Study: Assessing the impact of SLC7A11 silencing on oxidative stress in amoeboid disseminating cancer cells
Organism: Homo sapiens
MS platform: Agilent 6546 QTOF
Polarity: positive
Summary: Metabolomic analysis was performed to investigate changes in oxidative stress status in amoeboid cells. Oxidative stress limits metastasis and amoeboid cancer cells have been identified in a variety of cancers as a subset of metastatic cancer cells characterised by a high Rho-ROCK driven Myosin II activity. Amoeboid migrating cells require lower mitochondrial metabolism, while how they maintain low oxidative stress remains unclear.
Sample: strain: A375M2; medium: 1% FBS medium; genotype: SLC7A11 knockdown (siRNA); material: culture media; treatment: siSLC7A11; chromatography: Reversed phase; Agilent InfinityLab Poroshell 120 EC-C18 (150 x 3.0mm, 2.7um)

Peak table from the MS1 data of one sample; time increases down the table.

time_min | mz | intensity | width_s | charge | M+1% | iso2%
8.73 | 378.005 | 8.5e3 | 7 | - | - | -
8.73 | 122.027 | 8.4e3 | 10 | - | - | -
8.73 | 375.982 | 7.7e3 | 8 | - | - | -
8.73 | 200.019 | 7.3e3 | 8 | - | - | -
8.73 | 442.144 | 7.2e3 | 6 | - | - | -
8.73 | 726.993 | 5.9e3 | 5 | - | - | -
8.73 | 394.107 | 5.6e3 | 7 | - | - | -
8.75 | 169.064 | 1.6e4 | 8 | 2 | 31 | -
8.75 | 598.054 | 1.1e4 | 9 | - | - | -
8.75 | 338.001 | 8.6e3 | 10 | - | - | -
8.75 | 755.119 | 8.3e3 | 8 | 1 | 51 | 40
8.75 | 321.128 | 5.6e3 | 6 | - | - | -
8.75 | 462.967 | 5.6e3 | 10 | - | - | -
8.76 | 410.166 | 3.1e4 | 5 | 1 | 18 | -
8.76 | 122.070 | 2.3e4 | 6 | - | - | -
8.76 | 771.096 | 1.3e4 | 9 | 1 | 42 | -
8.76 | 562.089 | 1.2e4 | 7 | - | - | -
8.76 | 416.088 | 1.1e4 | 8 | 1 | 25 | -
8.76 | 614.024 | 1.1e4 | 9 | 1 | 33 | -
8.76 | 374.913 | 9.7e3 | 11 | - | - | -
8.76 | 475.129 | 8.3e3 | 8 | 1 | 33 | -
8.76 | 114.033 | 7.7e3 | 12 | - | - | -
8.76 | 297.140 | 7.4e3 | 7 | - | - | -
8.76 | 447.003 | 6.0e3 | 8 | - | - | -
8.76 | 123.078 | 5.6e3 | 4 | - | - | -
8.78 | 541.210 | 3.0e4 | 7 | 1 | 47 | 22
8.78 | 576.077 | 2.9e4 | 8 | 1 | 26 | -
8.78 | 607.116 | 8.7e3 | 7 | 1 | 49 | 57
8.78 | 645.072 | 7.5e3 | 7 | 1 | 37 | -
8.78 | 821.034 | 6.7e3 | 7 | - | - | -
8.78 | 253.110 | 6.3e3 | 5 | - | - | -
8.78 | 1032.263 | 5.8e3 | 6 | - | - | -
8.78 | 616.947 | 5.3e3 | 8 | - | - | -
8.80 | 557.187 | 3.3e4 | 7 | 1 | 31 | 6
8.80 | 431.164 | 2.3e4 | 5 | 1 | 26 | -
8.80 | 623.093 | 2.1e4 | 6 | 1 | 30 | -
8.80 | 447.131 | 2.0e4 | 7 | 1 | 32 | -
8.80 | 594.967 | 1.6e4 | 7 | 1 | 22 | -
8.80 | 243.051 | 1.5e4 | 8 | 1 | 18 | -
8.80 | 127.065 | 1.5e4 | 13 | - | - | -
8.80 | 604.203 | 1.5e4 | 6 | 1 | 41 | -
8.80 | 1031.269 | 1.4e4 | 6 | 1 | 71 | -
8.80 | 635.241 | 1.4e4 | 6 | 1 | 50 | 34
8.80 | 588.225 | 1.2e4 | 7 | 1 | 45 | -
8.80 | 114.045 | 9.7e3 | 8 | - | - | -
8.80 | 440.985 | 9.3e3 | 10 | - | - | -
8.80 | 849.158 | 8.7e3 | 6 | 1 | 49 | -
8.80 | 425.020 | 8.0e3 | 7 | - | - | -
8.80 | 321.580 | 7.4e3 | 6 | 2 | 32 | -
8.80 | 827.182 | 7.3e3 | 5 | - | - | -
8.80 | 799.055 | 6.4e3 | 5 | - | - | -
8.81 | 116.061 | 3.2e4 | 7 | - | - | -
8.81 | 419.004 | 2.8e4 | 8 | 1 | 17 | -
8.81 | 651.218 | 2.4e4 | 5 | 1 | 38 | -
8.81 | 105.044 | 1.3e4 | 7 | - | - | -
8.81 | 147.070 | 1.2e4 | 7 | - | - | -
8.81 | 102.045 | 1.1e4 | 6 | - | - | -
8.81 | 106.064 | 8.3e3 | 6 | - | - | -
8.81 | 104.048 | 8.0e3 | 6 | - | - | -
8.81 | 122.035 | 7.5e3 | 7 | - | - | -
8.81 | 403.028 | 6.3e3 | 7 | - | - | -
8.81 | 101.038 | 6.2e3 | 7 | - | - | -
8.81 | 673.198 | 6.0e3 | 6 | - | - | -
8.81 | 469.111 | 5.7e3 | 7 | - | - | -
8.81 | 381.057 | 5.5e3 | 6 | - | - | -
8.81 | 155.059 | 5.4e3 | 6 | - | - | -
8.83 | 261.142 | 3.3e4 | 7 | - | - | -
8.83 | 103.053 | 3.1e4 | 7 | 1 | 14 | -
8.83 | 243.040 | 2.6e4 | 4 | - | - | -
8.83 | 140.048 | 1.7e4 | 7 | - | - | -
8.83 | 105.069 | 1.7e4 | 8 | - | - | -
8.83 | 456.951 | 1.4e4 | 9 | - | - | -
8.83 | 295.126 | 1.0e4 | 6 | - | - | -
8.83 | 160.084 | 9.6e3 | 7 | - | - | -
8.83 | 385.315 | 9.5e3 | 6 | - | - | -
8.83 | 145.091 | 8.7e3 | 7 | - | - | -
8.83 | 321.577 | 8.1e3 | 8 | 2 | 29 | -
8.83 | 283.124 | 7.5e3 | 8 | - | - | -
8.83 | 156.011 | 7.0e3 | 9 | - | - | -
8.83 | 244.116 | 6.1e3 | 8 | - | - | -
8.83 | 475.052 | 5.6e3 | 4 | - | - | -
8.83 | 157.075 | 5.5e3 | 7 | - | - | -
8.85 | 443.319 | 1.2e4 | 5 | - | - | -
8.85 | 958.393 | 1.0e4 | 6 | 2 | 87 | -
8.85 | 969.381 | 5.5e3 | 4 | 2 | 69 | -
8.86 | 428.151 | 2.8e4 | 7 | 1 | 27 | -
8.86 | 252.863 | 9.0e3 | 6 | - | - | -
8.86 | 234.109 | 7.7e3 | 6 | - | - | -
8.86 | 235.117 | 7.1e3 | 7 | - | - | -
8.88 | 419.226 | 1.6e4 | 5 | 1 | 25 | -
8.88 | 319.134 | 9.8e3 | 11 | - | - | -
8.88 | 246.933 | 8.1e3 | 5 | - | - | -
8.88 | 281.121 | 6.7e3 | 6 | - | - | -
8.90 | 324.130 | 7.2e3 | 4 | - | - | -
8.90 | 302.148 | 6.9e3 | 5 | - | - | -
8.91 | 438.151 | 2.6e4 | 8 | 1 | 25 | -
8.91 | 316.209 | 1.9e4 | 6 | - | - | -
8.91 | 352.145 | 9.9e3 | 9 | 1 | 28 | -
8.91 | 422.174 | 6.6e3 | 9 | 1 | 46 | -
8.91 | 255.131 | 6.0e3 | 5 | - | - | -
8.93 | 209.127 | 1.6e4 | 6 | - | - | -
8.93 | 267.063 | 1.1e4 | 8 | - | - | -
8.93 | 680.277 | 1.1e4 | 5 | 1 | 34 | -
8.93 | 670.949 | 7.5e3 | 9 | - | - | -
8.93 | 507.022 | 7.3e3 | 7 | - | - | -
8.93 | 100.075 | 6.1e3 | 12 | - | - | -
8.93 | 277.114 | 5.6e3 | 6 | - | - | -
8.93 | 393.244 | 5.4e3 | 4 | - | - | -
8.95 | 144.101 | 4.0e4 | 7 | 1 | 9 | -
8.95 | 699.166 | 3.9e4 | 6 | 1 | 30 | 8
8.95 | 529.216 | 3.8e4 | 5 | 1 | 28 | 12
8.95 | 809.291 | 3.8e4 | 5 | 1 | 42 | -
8.95 | 765.327 | 3.4e4 | 5 | 1 | 34 | 11
8.95 | 479.022 | 3.3e4 | 9 | 1 | 21 | -
8.95 | 545.185 | 3.2e4 | 6 | 1 | 33 | 10
8.95 | 787.308 | 3.2e4 | 5 | 1 | 33 | 11
8.95 | 721.145 | 2.9e4 | 7 | 1 | 30 | -
8.95 | 303.069 | 2.2e4 | 7 | - | - | -
8.95 | 101.070 | 2.1e4 | 7 | - | - | -
8.95 | 311.106 | 2.0e4 | 7 | 1 | 29 | 19
8.95 | 1073.398 | 2.0e4 | 5 | - | - | -
8.95 | 441.064 | 2.0e4 | 7 | 1 | 29 | -
8.95 | 633.003 | 1.9e4 | 7 | - | - | -
8.95 | 155.080 | 1.9e4 | 7 | - | - | -
8.95 | 179.116 | 1.8e4 | 7 | - | - | -
8.95 | 162.049 | 1.7e4 | 7 | - | - | -
8.95 | 113.070 | 1.7e4 | 6 | - | - | -
8.95 | 169.096 | 1.7e4 | 7 | - | - | -
8.95 | 1057.419 | 1.5e4 | 5 | 1 | 60 | 40
8.95 | 743.128 | 1.5e4 | 7 | 1 | 34 | -
8.95 | 327.084 | 1.4e4 | 7 | 1 | 25 | -
8.95 | 654.984 | 1.3e4 | 8 | 1 | 27 | -
8.95 | 110.059 | 1.3e4 | 8 | - | - | -
8.95 | 443.054 | 1.2e4 | 7 | - | - | -
8.95 | 197.362 | 1.1e4 | 5 | 3 | 25 | -
8.95 | 115.085 | 1.1e4 | 7 | - | - | -
8.95 | 463.047 | 1.1e4 | 8 | 1 | 30 | -
8.95 | 225.121 | 1.0e4 | 7 | - | - | -
8.95 | 771.332 | 8.5e3 | 5 | - | - | -
8.95 | 197.396 | 8.5e3 | 7 | - | - | -
8.95 | 1079.416 | 8.2e3 | 5 | 1 | 47 | -
8.95 | 127.122 | 7.5e3 | 7 | - | - | -
8.95 | 108.080 | 7.4e3 | 7 | - | - | -
8.95 | 825.263 | 7.0e3 | 5 | - | - | -
8.95 | 979.234 | 6.9e3 | 5 | - | - | -
8.95 | 463.059 | 6.8e3 | 7 | - | - | -
8.95 | 201.121 | 6.5e3 | 7 | - | - | -
8.95 | 1001.220 | 6.2e3 | 5 | - | - | -
8.95 | 803.276 | 6.0e3 | 5 | 1 | 69 | -
8.95 | 152.996 | 5.8e3 | 9 | - | - | -
8.95 | 1337.503 | 5.6e3 | 5 | - | - | -
8.96 | 141.065 | 3.3e4 | 7 | - | - | -
8.96 | 494.989 | 1.6e4 | 9 | 1 | 18 | -
8.96 | 737.112 | 1.4e4 | 6 | 1 | 22 | -
8.96 | 501.005 | 1.3e4 | 9 | 1 | 20 | -
8.96 | 530.213 | 1.2e4 | 7 | 1 | 39 | -
8.96 | 485.037 | 9.6e3 | 8 | - | - | -
8.96 | 128.069 | 9.4e3 | 9 | - | - | -
8.96 | 197.378 | 9.0e3 | 6 | - | - | -
8.96 | 676.963 | 8.8e3 | 9 | - | - | -
8.96 | 567.176 | 8.6e3 | 5 | - | - | -
8.96 | 765.110 | 8.1e3 | 7 | - | - | -
8.96 | 913.076 | 7.7e3 | 7 | - | - | -
8.96 | 411.035 | 7.2e3 | 9 | - | - | -
8.96 | 197.415 | 7.1e3 | 5 | - | - | -
8.96 | 1029.214 | 7.0e3 | 5 | - | - | -
8.96 | 197.429 | 6.3e3 | 7 | - | - | -
8.96 | 182.103 | 5.7e3 | 7 | - | - | -
8.98 | 152.069 | 6.9e3 | 10 | - | - | -
8.98 | 142.085 | 6.3e3 | 7 | - | - | -
9.00 | 119.015 | 9.7e3 | 9 | - | - | -
9.00 | 457.200 | 8.7e3 | 4 | - | - | -
9.00 | 349.065 | 8.7e3 | 10 | - | - | -
9.00 | 409.200 | 5.6e3 | 9 | - | - | -
9.01 | 171.111 | 1.1e4 | 6 | - | - | -
9.01 | 193.093 | 6.5e3 | 4 | - | - | -
9.03 | 180.070 | 3.4e4 | 9 | - | - | -
9.03 | 116.940 | 2.2e4 | 8 | - | - | -
9.03 | 428.826 | 1.4e4 | 17 | - | - | -
9.03 | 126.935 | 9.7e3 | 8 | - | - | -
9.03 | 123.078 | 9.5e3 | 6 | - | - | -
9.03 | 298.163 | 8.8e3 | 5 | - | - | -
9.03 | 450.807 | 6.7e3 | 10 | - | - | -
9.03 | 282.890 | 5.5e3 | 15 | - | - | -
9.05 | 176.970 | 3.3e4 | 8 | - | - | -
9.05 | 236.898 | 3.2e4 | 8 | - | - | -
9.05 | 120.080 | 3.0e4 | 36 | - | - | -
9.05 | 198.939 | 1.9e4 | 8 | - | - | -
9.05 | 298.868 | 1.4e4 | 7 | - | - | -
9.05 | 180.929 | 1.3e4 | 8 | - | - | -
9.05 | 199.052 | 1.1e4 | 7 | - | - | -
9.05 | 117.930 | 1.1e4 | 8 | - | - | -
9.05 | 109.942 | 8.9e3 | 6 | - | - | -
9.05 | 374.903 | 8.6e3 | 15 | - | - | -
9.05 | 218.888 | 8.3e3 | 14 | - | - | -
9.05 | 245.057 | 7.9e3 | 7 | - | - | -
9.05 | 218.938 | 7.7e3 | 16 | - | - | -
9.05 | 239.965 | 5.6e3 | 16 | - | - | -
9.05 | 327.198 | 5.5e3 | 4 | - | - | -
9.06 | 102.925 | 2.2e4 | 9 | - | - | -
9.06 | 223.140 | 1.4e4 | 6 | - | - | -
9.06 | 258.880 | 6.7e3 | 7 | - | - | -
9.06 | 136.930 | 5.4e3 | 7 | - | - | -
9.06 | 340.946 | 5.4e3 | 4 | - | - | -
9.08 | 164.984 | 1.9e4 | 5 | - | - | -
9.08 | 149.007 | 5.5e3 | 4 | - | - | -
9.11 | 571.882 | 6.3e3 | 10 | - | - | -
9.11 | 295.093 | 6.2e3 | 10 | - | - | -
9.11 | 244.152 | 5.4e3 | 7 | - | - | -
9.13 | 122.044 | 3.7e4 | 10 | - | - | -
9.13 | 395.920 | 2.7e4 | 9 | 1 | 12 | -
9.13 | 100.010 | 2.4e4 | 10 | - | - | -
9.13 | 339.083 | 2.0e4 | 8 | 1 | 19 | -
9.13 | 401.937 | 2.0e4 | 7 | - | - | -
9.13 | 363.978 | 1.6e4 | 8 | 1 | 32 | -
9.13 | 677.127 | 1.5e4 | 5 | 1 | 26 | -
9.13 | 677.184 | 1.4e4 | 15 | 1 | 33 | 18
9.13 | 363.990 | 1.3e4 | 7 | - | - | -
9.13 | 331.085 | 1.1e4 | 8 | 1 | 28 | -
9.13 | 134.095 | 1.1e4 | 6 | - | - | -
9.13 | 365.967 | 1.1e4 | 7 | - | - | -
9.13 | 577.899 | 9.9e3 | 7 | - | - | -
9.13 | 295.126 | 9.1e3 | 9 | - | - | -
9.13 | 704.011 | 8.2e3 | 6 | 1 | 25 | -
9.13 | 555.915 | 7.9e3 | 7 | - | - | -
9.13 | 418.877 | 7.9e3 | 30 | - | - | -
9.13 | 732.012 | 7.6e3 | 6 | - | - | -
9.13 | 714.940 | 7.5e3 | 7 | - | - | -
9.13 | 560.958 | 7.4e3 | 7 | - | - | -
9.13 | 736.919 | 7.0e3 | 6 | - | - | -
9.13 | 303.060 | 6.9e3 | 6 | - | - | -
9.13 | 599.880 | 6.8e3 | 7 | - | - | -
9.13 | 655.134 | 6.6e3 | 5 | 1 | 43 | -
9.13 | 323.106 | 6.3e3 | 8 | - | - | -
9.15 | 331.073 | 3.6e4 | 6 | 1 | 26 | 17
9.15 | 506.071 | 3.5e4 | 7 | 1 | 22 | 7
9.15 | 309.103 | 3.5e4 | 9 | - | - | -
9.15 | 538.977 | 2.9e4 | 6 | 1 | 15 | -
9.15 | 120.988 | 2.8e4 | 7 | - | - | -
9.15 | 512.089 | 2.6e4 | 6 | 1 | 23 | -
9.15 | 490.095 | 2.3e4 | 7 | 1 | 35 | 19
9.15 | 501.031 | 2.2e4 | 6 | 1 | 20 | -
9.15 | 341.996 | 2.1e4 | 7 | 1 | 19 | 22
9.15 | 128.001 | 2.0e4 | 10 | - | - | -
9.15 | 544.992 | 1.8e4 | 6 | 1 | 22 | -
9.15 | 523.006 | 1.8e4 | 7 | 1 | 22 | 25
9.15 | 385.970 | 1.8e4 | 6 | - | - | -
9.15 | 683.144 | 1.7e4 | 5 | - | - | -
9.15 | 329.061 | 1.7e4 | 6 | - | - | -
9.15 | 496.111 | 1.7e4 | 6 | 1 | 42 | 20
9.15 | 204.001 | 1.6e4 | 6 | - | - | -
9.15 | 182.019 | 1.6e4 | 8 | - | - | -
9.15 | 566.975 | 1.4e4 | 7 | - | - | -
9.15 | 682.034 | 1.4e4 | 6 | 1 | 29 | -
9.15 | 265.101 | 1.4e4 | 6 | - | - | -
9.15 | 343.985 | 1.3e4 | 8 | - | - | -
9.15 | 407.953 | 1.1e4 | 7 | - | - | -
9.15 | 112.006 | 9.5e3 | 10 | - | - | -
9.15 | 124.060 | 9.4e3 | 10 | - | - | -
9.15 | 671.110 | 8.9e3 | 5 | - | - | -
9.15 | 661.149 | 8.9e3 | 6 | 1 | 42 | -
9.15 | 287.082 | 8.1e3 | 7 | - | - | -
9.15 | 719.980 | 7.4e3 | 7 | 1 | 45 | -
9.15 | 253.539 | 7.0e3 | 5 | - | - | -
9.15 | 725.995 | 6.6e3 | 6 | - | - | -
9.15 | 699.169 | 6.6e3 | 7 | - | - | -
9.15 | 344.041 | 6.5e3 | 6 | - | - | -
9.15 | 848.182 | 6.2e3 | 5 | - | - | -
9.15 | 124.042 | 5.9e3 | 6 | - | - | -
9.16 | 253.062 | 2.0e4 | 5 | - | - | -
9.16 | 100.027 | 1.3e4 | 17 | - | - | -
9.16 | 452.147 | 9.5e3 | 7 | - | - | -
9.16 | 112.977 | 8.6e3 | 10 | - | - | -
9.16 | 367.085 | 7.7e3 | 6 | - | - | -
9.16 | 142.014 | 7.0e3 | 8 | - | - | -
9.16 | 681.167 | 6.5e3 | 5 | - | - | -
9.18 | 127.064 | 1.7e4 | 12 | - | - | -
9.18 | 144.072 | 1.2e4 | 18 | - | - | -
9.18 | 504.124 | 7.1e3 | 7 | - | - | -
9.18 | 516.129 | 6.0e3 | 10 | - | - | -
9.20 | 472.153 | 2.8e4 | 9 | 1 | 35 | 20
9.20 | 664.093 | 1.7e4 | 10 | 1 | 30 | -
9.20 | 631.187 | 1.6e4 | 8 | 1 | 40 | -
9.20 | 363.159 | 1.2e4 | 9 | 1 | 24 | -
9.20 | 686.069 | 1.1e4 | 11 | 1 | 42 | -
9.20 | 653.163 | 6.7e3 | 11 | 1 | 35 | -
9.21 | 390.156 | 1.3e4 | 5 | - | - | -
9.21 | 323.120 | 8.7e3 | 12 | - | - | -
9.21 | 718.977 | 7.8e3 | 9 | - | - | -
9.21 | 669.134 | 6.1e3 | 9 | - | - | -
9.21 | 702.040 | 6.0e3 | 9 | 1 | 40 | -
9.23 | 794.249 | 1.5e4 | 7 | 1 | 49 | 17
9.23 | 193.093 | 9.3e3 | 5 | - | - | -
9.23 | 208.095 | 8.4e3 | 6 | - | - | -
9.23 | 102.090 | 8.0e3 | 7 | - | - | -
9.23 | 527.045 | 6.7e3 | 10 | - | - | -
9.23 | 734.944 | 5.6e3 | 8 | - | - | -
9.25 | 279.132 | 3.0e4 | 6 | 1 | 16 | -
9.25 | 105.044 | 2.9e4 | 6 | - | - | -
9.25 | 827.155 | 2.4e4 | 6 | 1 | 41 | -
9.25 | 635.224 | 2.3e4 | 6 | 1 | 42 | 13
9.25 | 146.059 | 2.2e4 | 8 | 1 | 16 | -
9.25 | 651.193 | 2.2e4 | 5 | 1 | 47 | -
9.25 | 345.074 | 2.0e4 | 6 | 1 | 21 | -
9.25 | 121.064 | 1.9e4 | 7 | - | - | -
9.25 | 108.055 | 1.9e4 | 7 | - | - | -
9.25 | 106.064 | 1.8e4 | 7 | - | - | -
9.25 | 162.090 | 1.7e4 | 7 | - | - | -
9.25 | 103.053 | 1.7e4 | 9 | - | - | -
9.25 | 696.998 | 1.6e4 | 7 | 1 | 29 | -
9.25 | 118.064 | 1.5e4 | 8 | 1 | 17 | -
9.25 | 505.059 | 1.4e4 | 9 | - | - | -
9.25 | 849.131 | 1.2e4 | 6 | 1 | 50 | 27
9.25 | 543.015 | 1.2e4 | 9 | 1 | 28 | -
9.25 | 143.080 | 1.2e4 | 7 | - | - | -
9.25 | 137.058 | 9.6e3 | 6 | - | - | -
9.25 | 118.040 | 9.4e3 | 8 | - | - | -
9.25 | 957.310 | 9.1e3 | 5 | 1 | 58 | -
9.25 | 1041.065 | 8.9e3 | 6 | - | - | -
9.25 | 133.051 | 8.6e3 | 9 | - | - | -
9.25 | 391.078 | 8.3e3 | 7 | - | - | -
9.25 | 1171.222 | 7.2e3 | 4 | 1 | 46 | -
9.25 | 289.116 | 7.1e3 | 7 | - | - | -
9.25 | 865.100 | 6.9e3 | 6 | - | - | -
9.25 | 233.126 | 6.7e3 | 7 | - | - | -
9.25 | 811.176 | 6.4e3 | 6 | 1 | 76 | 48
9.25 | 510.111 | 6.2e3 | 11 | - | - | -
9.25 | 374.913 | 6.1e3 | 9 | - | - | -
9.25 | 1025.091 | 5.5e3 | 6 | - | - | -
9.26 | 174.021 | 1.0e4 | 8 | - | - | -
9.26 | 558.983 | 8.5e3 | 7 | 1 | 33 | -
9.26 | 117.056 | 8.1e3 | 8 | - | - | -
9.26 | 471.350 | 7.5e3 | 4 | - | - | -
9.26 | 527.051 | 7.5e3 | 8 | - | - | -
9.26 | 375.101 | 7.2e3 | 5 | - | - | -
9.26 | 507.051 | 7.0e3 | 7 | - | - | -
9.26 | 197.088 | 6.9e3 | 4 | - | - | -
9.26 | 425.210 | 6.2e3 | 5 | - | - | -
9.26 | 657.204 | 5.4e3 | 6 | - | - | -
9.28 | 289.173 | 3.3e4 | 5 | 1 | 17 | -
9.28 | 243.168 | 2.6e4 | 5 | 1 | 15 | -
9.28 | 422.138 | 1.2e4 | 7 | - | - | -
9.28 | 202.105 | 5.8e3 | 7 | - | - | -
9.30 | 305.110 | 1.0e4 | 10 | - | - | -
9.30 | 457.262 | 8.8e3 | 10 | 1 | 34 | -
9.33 | 353.066 | 3.9e4 | 5 | 1 | 19 | -
9.33 | 347.050 | 3.1e4 | 5 | - | - | -
9.33 | 512.089 | 1.4e4 | 5 | - | - | -
9.33 | 331.073 | 1.4e4 | 6 | - | - | -
9.33 | 518.105 | 1.4e4 | 5 | - | - | -
9.33 | 538.977 | 1.3e4 | 6 | 1 | 21 | -
9.33 | 144.038 | 1.2e4 | 6 | - | - | -
9.33 | 385.970 | 1.1e4 | 6 | - | - | -
9.33 | 468.125 | 1.0e4 | 6 | 1 | 27 | -
9.33 | 544.992 | 9.6e3 | 6 | - | - | -
9.33 | 523.005 | 9.4e3 | 7 | - | - | -
9.33 | 490.094 | 8.6e3 | 4 | - | - | -
9.33 | 501.030 | 8.2e3 | 5 | - | - | -
9.33 | 677.127 | 7.9e3 | 4 | - | - | -
9.33 | 212.038 | 7.4e3 | 19 | - | - | -
9.33 | 496.111 | 7.4e3 | 4 | - | - | -
9.33 | 407.954 | 7.1e3 | 6 | - | - | -
9.33 | 181.095 | 6.6e3 | 8 | - | - | -
9.33 | 227.137 | 6.5e3 | 6 | - | - | -
9.35 | 401.937 | 1.4e4 | 7 | - | - | -
9.35 | 566.976 | 9.5e3 | 5 | - | - | -
9.35 | 145.068 | 7.5e3 | 6 | - | - | -
9.35 | 204.001 | 7.5e3 | 6 | - | - | -
9.35 | 555.913 | 6.7e3 | 6 | - | - | -
9.35 | 303.060 | 5.4e3 | 4 | - | - | -
9.36 | 114.090 | 2.6e4 | 10 | - | - | -
9.36 | 372.173 | 7.0e3 | 11 | - | - | -
9.36 | 249.998 | 6.4e3 | 7 | - | - | -
9.38 | 316.209 | 1.8e4 | 6 | - | - | -
9.40 | 180.070 | 1.3e4 | 15 | - | - | -
9.40 | 298.868 | 1.1e4 | 7 | - | - | -
9.40 | 117.930 | 8.0e3 | 8 | - | - | -
9.40 | 218.938 | 7.4e3 | 12 | - | - | -
9.40 | 374.901 | 5.4e3 | 6 | - | - | -
9.41 | 176.970 | 2.8e4 | 15 | - | - | -
9.41 | 406.169 | 2.5e4 | 6 | - | - | -
9.41 | 591.051 | 8.1e3 | 5 | - | - | -
9.41 | 198.064 | 6.6e3 | 5 | - | - | -
9.41 | 425.211 | 5.7e3 | 7 | - | - | -
9.43 | 187.095 | 3.2e4 | 5 | 1 | 17 | -
9.43 | 243.085 | 2.4e4 | 6 | - | - | -
9.43 | 181.065 | 1.5e4 | 9 | 1 | 17 | -
9.43 | 109.942 | 6.6e3 | 8 | - | - | -
9.43 | 413.060 | 5.5e3 | 7 | - | - | -
9.45 | 103.053 | 1.4e4 | 10 | - | - | -
9.45 | 407.184 | 1.1e4 | 9 | 1 | 24 | -
9.45 | 174.021 | 9.8e3 | 8 | - | - | -
9.45 | 269.133 | 5.9e3 | 5 | - | - | -
9.45 | 204.038 | 5.6e3 | 6 | - | - | -
9.46 | 543.014 | 1.5e4 | 9 | 1 | 29 | 15
9.46 | 558.981 | 1.4e4 | 8 | 1 | 30 | -
9.46 | 121.064 | 1.3e4 | 8 | - | - | -
9.46 | 375.101 | 1.2e4 | 8 | 1 | 41 | -
9.46 | 341.111 | 8.0e3 | 6 | - | - | -
9.46 | 734.944 | 7.7e3 | 7 | - | - | -
